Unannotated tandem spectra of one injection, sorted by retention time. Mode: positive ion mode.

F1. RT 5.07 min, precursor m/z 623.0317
289.929:5; 290.915:4; 331.943:9; 333.938:4; 351.950:5; 353.946:4; 393.962:17; 413.969:11; 415.965:11; 455.982:16; 457.979:4; 475.989:17; 477.985:29; 478.982:4; 540.003:75; 541.006:8; 558.016:26; 623.031:100

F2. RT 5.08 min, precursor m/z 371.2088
81.035:1; 84.994:6; 95.016:1; 105.037:1; 119.055:1; 131.056:1; 143.061:1; 145.075:1; 165.070:1; 171.090:1; 277.127:2; 311.186:1; 313.222:1; 339.185:1; 341.162:1; 355.176:1; 369.194:16; 371.209:100

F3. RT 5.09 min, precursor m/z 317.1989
93.036:60; 105.038:100; 107.054:85; 119.056:97; 121.071:55; 131.056:89; 133.073:90; 135.052:71; 143.058:70; 145.075:81; 147.054:60; 147.089:55; 157.076:66; 159.090:75; 161.071:77; 163.050:88; 171.093:64; 175.089:70

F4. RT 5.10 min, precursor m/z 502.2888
91.020:11; 93.035:11; 95.052:12; 105.037:13; 119.055:14; 129.025:15; 129.039:13; 131.056:15; 133.073:14; 145.074:19; 147.090:13; 159.090:11; 203.158:15; 269.212:15; 330.270:25; 331.271:12; 361.263:100; 362.268:25

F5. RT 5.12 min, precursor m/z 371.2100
95.051:1; 105.037:2; 131.056:2; 133.070:1; 135.087:1; 145.074:4; 157.078:2; 161.075:2; 163.051:3; 169.078:2; 171.092:2; 213.148:2; 311.179:1; 337.165:1; 353.198:1; 355.945:1; 369.194:20; 371.210:100

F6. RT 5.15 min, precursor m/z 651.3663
337.166:100; 338.169:20; 339.180:10; 340.185:2; 341.198:10

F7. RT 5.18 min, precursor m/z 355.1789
93.036:3; 105.038:2; 107.054:4; 119.055:2; 133.071:4; 134.006:2; 145.073:2; 146.008:2; 147.051:2; 147.089:2; 157.076:2; 159.092:2; 161.072:2; 242.148:2; 270.142:2; 298.140:4; 299.145:2; 355.178:100

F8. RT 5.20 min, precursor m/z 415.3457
70.027:19; 113.040:5; 115.056:100; 116.040:40; 121.071:7; 123.051:7; 133.069:10; 141.038:5; 147.054:6; 158.055:7; 165.067:5; 355.179:7; 361.311:7; 379.320:9; 380.309:14; 397.336:7; 398.321:10; 415.345:7

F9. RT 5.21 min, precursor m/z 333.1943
93.036:70; 105.037:72; 107.053:60; 119.055:87; 121.034:65; 131.056:69; 133.072:100; 143.058:58; 145.074:73; 149.070:74; 151.086:96; 157.076:87; 159.091:54; 171.093:67; 173.109:96; 175.088:81; 213.145:62; 249.168:98

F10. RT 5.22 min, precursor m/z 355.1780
107.052:4; 121.070:3; 131.055:4; 133.072:3; 145.075:4; 146.007:3; 146.043:4; 159.090:3; 161.071:3; 169.079:4; 171.093:4; 175.049:3; 175.088:5; 177.067:3; 183.092:3; 298.141:3; 314.194:3; 355.178:100

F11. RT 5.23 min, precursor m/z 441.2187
95.051:4; 119.054:4; 123.050:6; 125.030:12; 131.057:3; 145.075:4; 149.072:4; 159.092:3; 165.067:28; 166.069:4; 169.080:2; 175.050:2; 247.077:28; 248.080:3; 381.195:67; 382.200:13; 383.204:4; 441.219:100

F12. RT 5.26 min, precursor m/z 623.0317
269.923:4; 289.929:5; 331.942:10; 351.952:5; 353.944:4; 373.957:4; 393.964:15; 413.970:11; 415.966:11; 455.982:14; 457.979:4; 475.989:19; 477.985:32; 540.004:82; 541.006:8; 558.014:26; 559.017:5; 623.032:100

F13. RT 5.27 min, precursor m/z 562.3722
72.991:1; 86.062:2; 104.074:66; 105.078:5; 132.073:25; 133.076:2; 178.085:8; 179.086:1; 234.116:1; 252.127:1; 562.372:100

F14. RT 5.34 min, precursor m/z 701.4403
337.166:1; 338.168:1; 339.182:8; 340.183:2; 341.197:14; 342.202:4; 343.213:5; 355.177:2; 369.161:2; 369.193:2; 371.176:1; 383.210:100; 384.214:24; 385.219:3; 389.184:1

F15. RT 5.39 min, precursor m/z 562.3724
86.061:1; 104.074:57; 105.077:3; 132.073:19; 133.077:2; 252.127:1; 562.372:100

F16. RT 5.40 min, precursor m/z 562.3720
72.991:1; 86.061:2; 104.074:73; 105.077:4; 132.073:25; 133.077:2; 252.128:1; 562.372:100

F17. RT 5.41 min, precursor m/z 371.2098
109.030:2; 131.056:3; 133.072:6; 143.058:5; 145.072:5; 147.015:6; 147.091:4; 159.091:4; 169.075:3; 173.073:3; 188.075:3; 271.115:21; 286.140:3; 299.150:7; 311.151:3; 341.160:3; 369.194:31; 371.210:100

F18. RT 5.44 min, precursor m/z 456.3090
81.035:8; 95.051:9; 98.063:8; 123.087:11; 145.073:8; 168.045:35; 185.083:7; 196.149:25; 208.149:27; 264.216:17; 276.217:9; 332.283:100; 333.287:29; 397.193:8; 399.139:6; 424.312:6; 442.323:10; 454.287:24

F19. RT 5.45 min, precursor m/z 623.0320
289.930:5; 291.926:4; 331.942:7; 351.950:5; 393.962:18; 413.970:12; 415.966:10; 455.981:17; 457.977:5; 475.989:16; 477.985:30; 478.987:3; 540.003:75; 541.007:8; 558.014:26; 623.032:100

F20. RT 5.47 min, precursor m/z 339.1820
95.052:2; 119.055:3; 121.070:3; 145.077:3; 147.085:2; 149.070:2; 151.049:2; 157.075:3; 163.093:2; 165.074:2; 175.095:2; 177.100:2; 189.065:2; 197.111:2; 199.127:2; 238.155:2; 337.169:8; 339.182:100

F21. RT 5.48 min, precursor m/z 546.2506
105.037:1; 135.090:1; 143.057:1; 145.075:1; 149.071:1; 161.107:1; 183.093:1; 184.050:1; 185.107:1; 371.143:1; 385.264:1; 403.157:1; 448.210:4; 449.218:1; 450.209:1; 516.224:1; 544.321:1; 546.251:100

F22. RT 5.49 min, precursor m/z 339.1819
95.052:3; 105.036:4; 107.054:4; 109.069:4; 131.058:2; 133.073:3; 162.983:3; 163.087:3; 169.077:3; 171.056:3; 171.096:3; 175.088:3; 199.129:3; 209.110:3; 211.127:3; 294.264:5; 337.161:6; 339.182:100

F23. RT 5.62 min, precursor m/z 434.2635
124.007:1; 125.015:1; 130.001:6; 152.042:4; 161.068:1; 166.059:17; 167.064:1; 234.128:21; 235.134:4; 302.196:8; 303.200:1; 354.268:2; 370.262:43; 371.266:10; 372.270:2; 419.240:4; 420.242:1; 434.263:100

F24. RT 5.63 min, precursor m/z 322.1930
93.035:3; 105.037:3; 107.053:5; 119.055:4; 121.071:3; 133.072:4; 145.074:5; 147.090:4; 154.039:4; 155.047:3; 161.048:4; 163.045:4; 171.069:26; 180.075:67; 189.081:100; 190.085:3; 198.088:6; 322.193:18

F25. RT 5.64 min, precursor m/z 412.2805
81.034:18; 93.036:7; 95.052:13; 107.053:7; 108.016:49; 109.069:17; 121.071:7; 123.087:33; 135.089:9; 137.104:9; 206.133:10; 212.144:28; 224.146:24; 266.196:7; 280.210:16; 330.269:20; 348.279:100; 349.282:24

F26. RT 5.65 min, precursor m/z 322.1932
81.034:4; 93.035:4; 105.037:4; 107.054:5; 119.056:4; 121.071:4; 133.073:4; 145.074:5; 147.090:4; 154.039:5; 159.091:4; 161.047:3; 163.045:4; 171.069:26; 180.076:68; 189.082:100; 198.087:6; 322.193:15

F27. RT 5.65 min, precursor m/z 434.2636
125.013:2; 130.001:5; 152.042:4; 166.059:19; 189.081:3; 234.128:26; 235.136:5; 302.195:7; 354.270:2; 359.178:6; 370.263:45; 371.267:12; 403.204:3; 419.239:5; 431.269:6; 432.223:5; 432.278:2; 434.264:100

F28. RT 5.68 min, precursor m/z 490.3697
86.061:1; 104.074:62; 105.078:4; 132.073:19; 133.076:1; 189.082:1; 252.128:1; 490.370:100

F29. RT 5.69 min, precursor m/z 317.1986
93.036:45; 105.037:100; 107.053:70; 119.055:74; 131.056:57; 133.073:77; 135.052:48; 135.088:40; 143.058:67; 145.074:90; 147.090:45; 157.075:66; 159.091:67; 161.071:61; 171.093:67; 173.109:40; 175.088:40; 183.094:42

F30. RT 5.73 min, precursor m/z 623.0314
154.984:7; 252.971:5; 291.926:4; 325.202:7; 331.941:8; 351.950:5; 393.961:17; 413.969:10; 415.965:10; 455.983:12; 457.977:5; 475.989:16; 477.984:32; 540.004:79; 541.007:8; 558.014:23; 623.031:100

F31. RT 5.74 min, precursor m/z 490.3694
83.049:2; 85.065:4; 104.074:78; 105.079:3; 132.073:23; 137.105:2; 189.083:2; 221.206:2; 239.220:17; 257.232:3; 313.261:35; 314.264:4; 317.200:3; 331.275:2; 359.179:3; 432.248:10; 433.247:2; 490.370:100

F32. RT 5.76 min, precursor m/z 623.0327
154.985:11; 234.958:5; 252.971:8; 289.928:4; 325.203:4; 331.942:9; 351.951:7; 393.961:16; 413.970:12; 415.965:10; 455.981:15; 475.990:15; 477.986:32; 478.985:5; 540.004:86; 541.006:9; 558.014:25; 623.031:100

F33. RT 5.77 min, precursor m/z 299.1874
93.036:84; 105.037:67; 107.053:78; 109.033:42; 119.055:80; 121.071:50; 129.040:43; 131.057:54; 133.072:75; 143.058:65; 145.074:70; 147.090:72; 149.070:48; 157.075:64; 159.092:100; 161.072:64; 173.110:48; 175.088:92

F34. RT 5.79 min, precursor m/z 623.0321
154.985:7; 234.959:4; 252.970:7; 289.929:5; 325.200:5; 331.944:8; 351.949:5; 393.962:18; 413.971:10; 415.964:10; 455.981:17; 457.980:5; 475.988:15; 477.985:28; 540.003:89; 541.006:11; 558.015:27; 623.032:100

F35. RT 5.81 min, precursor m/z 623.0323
154.985:5; 289.928:5; 325.202:6; 331.942:9; 351.950:8; 353.946:4; 393.962:17; 413.970:11; 415.965:12; 455.982:16; 457.977:5; 475.989:16; 477.984:32; 540.003:77; 541.006:10; 558.015:28; 559.017:4; 623.032:100

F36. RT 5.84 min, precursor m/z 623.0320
289.929:6; 290.913:4; 325.200:10; 331.941:8; 351.948:6; 373.956:4; 393.963:19; 395.955:4; 413.968:12; 415.965:12; 455.983:13; 457.978:4; 475.988:16; 477.985:32; 540.004:77; 541.006:9; 558.014:28; 623.031:100

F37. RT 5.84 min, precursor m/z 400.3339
84.993:100; 85.997:4; 95.052:3; 105.037:2; 107.054:3; 109.069:5; 119.053:2; 123.087:2; 144.075:13; 145.078:2; 157.076:2; 161.107:2; 239.218:9; 240.225:2; 341.257:24; 342.260:5; 371.181:2; 400.333:97

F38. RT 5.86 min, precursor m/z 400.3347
81.034:1; 84.993:100; 85.064:1; 85.996:3; 95.051:2; 105.037:1; 107.054:1; 109.069:2; 144.074:13; 145.077:2; 157.074:1; 239.221:5; 257.231:3; 341.257:21; 342.259:4; 365.312:1; 400.334:75

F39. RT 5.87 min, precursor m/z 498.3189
104.074:2; 152.043:6; 184.051:3; 236.144:3; 358.299:2; 363.276:2; 374.294:40; 375.297:11; 376.299:2; 418.324:2; 423.271:3; 434.317:28; 435.321:8; 438.296:100; 439.298:29; 440.294:8; 495.355:2; 498.319:68

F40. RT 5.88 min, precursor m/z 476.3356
72.007:2; 95.052:2; 107.053:2; 108.015:15; 334.301:13; 335.304:5; 341.151:3; 352.312:100; 353.315:25; 354.314:3; 359.182:2; 416.315:7; 417.263:2; 417.313:2; 442.288:3; 473.292:2; 473.343:2; 474.311:3

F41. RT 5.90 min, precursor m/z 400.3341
81.031:5; 84.993:100; 95.050:7; 117.041:5; 129.043:6; 133.072:7; 144.075:18; 145.075:10; 149.070:5; 171.094:6; 183.095:6; 239.218:13; 334.260:7; 340.219:5; 341.196:5; 341.260:23; 398.263:23; 400.334:83

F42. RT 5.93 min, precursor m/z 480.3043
104.073:21; 147.093:11; 154.001:14; 180.075:12; 210.033:15; 265.239:12; 306.303:32; 308.281:27; 324.316:36; 336.314:100; 337.320:27; 339.279:95; 340.283:52; 341.166:12; 359.180:26; 477.267:11; 478.277:16; 478.326:27

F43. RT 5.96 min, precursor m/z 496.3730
104.074:100; 107.053:13; 119.055:8; 124.970:18; 133.072:9; 184.051:88; 189.084:8; 256.210:15; 360.188:8; 374.297:29; 434.256:10; 434.316:27; 435.321:8; 438.297:67; 439.300:15; 465.323:15; 494.293:9; 496.374:38

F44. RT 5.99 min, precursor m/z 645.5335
163.051:9; 262.238:17; 264.253:79; 265.255:13; 280.249:24; 281.254:11; 325.203:26; 326.204:17; 327.218:26; 331.136:9; 341.198:26; 500.477:18; 502.495:100; 503.497:29; 518.494:17; 520.506:94; 521.508:36; 643.397:9

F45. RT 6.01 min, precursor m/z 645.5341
145.075:9; 163.049:10; 262.237:8; 264.253:82; 265.256:13; 280.250:30; 325.204:20; 326.205:12; 327.217:27; 341.198:21; 500.478:19; 502.495:93; 503.499:52; 518.491:15; 519.495:9; 520.507:100; 521.509:40; 643.400:14

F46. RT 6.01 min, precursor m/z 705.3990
327.179:15; 343.176:12; 355.178:55; 356.181:20; 357.191:23; 369.156:16; 371.173:55; 372.177:17; 373.189:38; 374.192:15; 375.201:14; 387.169:30; 387.243:17; 388.200:25; 389.183:35; 702.376:16; 703.385:92; 705.399:100

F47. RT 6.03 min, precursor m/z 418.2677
136.045:3; 150.063:8; 151.066:1; 155.983:2; 171.008:2; 198.035:2; 212.050:2; 218.132:24; 219.138:6; 281.127:1; 286.199:4; 287.202:2; 354.266:48; 355.269:11; 356.275:1; 403.244:4; 404.245:1; 418.268:100

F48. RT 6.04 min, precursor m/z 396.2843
81.034:8; 95.052:9; 108.016:41; 109.069:10; 121.071:5; 123.087:17; 135.089:5; 137.104:5; 182.131:4; 196.148:18; 208.149:21; 236.183:4; 250.199:8; 264.216:15; 265.219:4; 276.219:9; 332.283:100; 333.287:19

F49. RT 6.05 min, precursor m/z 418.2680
109.019:1; 136.045:4; 150.063:8; 155.983:2; 171.009:2; 198.033:2; 212.051:2; 218.132:26; 219.138:6; 266.100:1; 286.200:4; 287.205:2; 354.267:46; 355.270:11; 356.274:1; 403.245:4; 404.248:1; 418.268:100

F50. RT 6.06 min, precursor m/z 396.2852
81.034:11; 95.052:8; 108.016:58; 109.069:9; 112.045:5; 121.071:8; 123.086:21; 133.073:5; 137.106:6; 182.132:6; 196.148:21; 208.149:22; 209.152:5; 250.202:6; 264.216:21; 276.217:9; 332.283:100; 333.285:17

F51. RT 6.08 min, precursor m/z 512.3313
71.047:11; 75.007:20; 85.065:19; 88.004:64; 98.950:100; 106.017:36; 154.985:75; 167.981:7; 172.998:45; 185.994:18; 210.034:13; 306.304:10; 324.313:19; 327.315:38; 402.253:23; 407.283:12; 425.295:36; 478.325:8

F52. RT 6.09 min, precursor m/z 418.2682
107.056:3; 119.055:5; 133.071:5; 135.089:3; 136.046:3; 150.064:8; 154.044:4; 155.049:3; 218.132:18; 219.138:6; 286.204:4; 336.315:3; 341.170:3; 354.266:45; 355.271:11; 381.191:7; 403.243:3; 418.267:100

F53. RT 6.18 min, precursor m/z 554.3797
86.060:8; 104.074:49; 105.078:3; 124.971:20; 166.037:2; 181.003:24; 184.051:25; 224.087:4; 240.082:52; 241.085:6; 258.094:100; 259.097:10; 260.100:2; 286.092:2; 326.127:3; 520.373:46; 521.378:15; 522.381:2

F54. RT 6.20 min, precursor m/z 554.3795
86.060:11; 104.074:50; 105.076:6; 124.971:26; 166.037:7; 181.003:15; 184.051:37; 185.053:4; 224.086:55; 225.091:4; 240.081:49; 241.085:5; 258.094:100; 259.096:8; 312.107:9; 520.375:49; 521.376:17; 522.377:4

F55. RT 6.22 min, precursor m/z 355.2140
93.037:1; 105.036:1; 107.051:1; 121.071:1; 131.057:1; 143.058:1; 149.069:1; 151.085:1; 157.073:1; 159.089:1; 173.105:1; 201.106:1; 215.122:1; 295.187:1; 317.133:1; 353.197:3; 355.214:100

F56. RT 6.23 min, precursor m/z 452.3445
85.066:4; 107.988:6; 108.974:11; 126.002:36; 136.971:5; 146.994:4; 164.022:26; 165.007:9; 182.034:33; 325.241:4; 376.289:14; 395.322:7; 413.332:4; 432.317:55; 433.320:13; 434.333:100; 435.336:26; 450.328:5

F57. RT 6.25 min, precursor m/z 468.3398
75.007:7; 85.066:6; 98.951:26; 123.987:5; 141.998:11; 154.985:27; 172.997:18; 294.302:100; 295.306:22; 296.307:4; 312.314:26; 313.319:6; 327.316:16; 328.315:4; 392.286:5; 425.294:18; 448.311:7; 466.325:8

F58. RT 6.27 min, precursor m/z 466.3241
84.045:2; 98.950:3; 141.999:1; 154.985:6; 294.302:100; 295.305:24; 296.309:2; 312.313:26; 313.317:6; 392.283:7; 393.287:2; 448.313:5; 449.316:2; 466.324:9

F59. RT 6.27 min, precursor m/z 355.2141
107.054:2; 121.040:1; 123.052:1; 133.075:2; 145.075:1; 157.077:1; 159.091:1; 161.072:1; 188.074:1; 195.080:1; 201.104:1; 231.145:1; 250.085:1; 277.094:1; 336.316:5; 337.320:1; 353.197:2; 355.213:100

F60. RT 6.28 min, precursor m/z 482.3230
136.044:4; 150.062:5; 168.044:7; 336.316:14; 337.319:31; 338.323:5; 354.326:47; 355.330:90; 356.333:25; 358.298:31; 359.302:9; 360.311:4; 418.322:26; 419.326:8; 422.300:100; 423.303:29; 424.299:7; 482.322:60

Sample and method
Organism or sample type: Sarcophyton glaucum
Acquired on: maXis
Study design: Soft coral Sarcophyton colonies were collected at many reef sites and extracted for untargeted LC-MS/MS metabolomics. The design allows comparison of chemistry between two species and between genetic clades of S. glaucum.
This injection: material: soft coral tissue, dried; latitude and longitude as deposited: 7.08 N, 134.26 E; extract: dichloromethane-methanol (1:1); method: C18 reverse phase, ESI positive, maXis; genotype: clade D
Study: Sarcophyton coral samples from Palau
Keywords: coral
Repository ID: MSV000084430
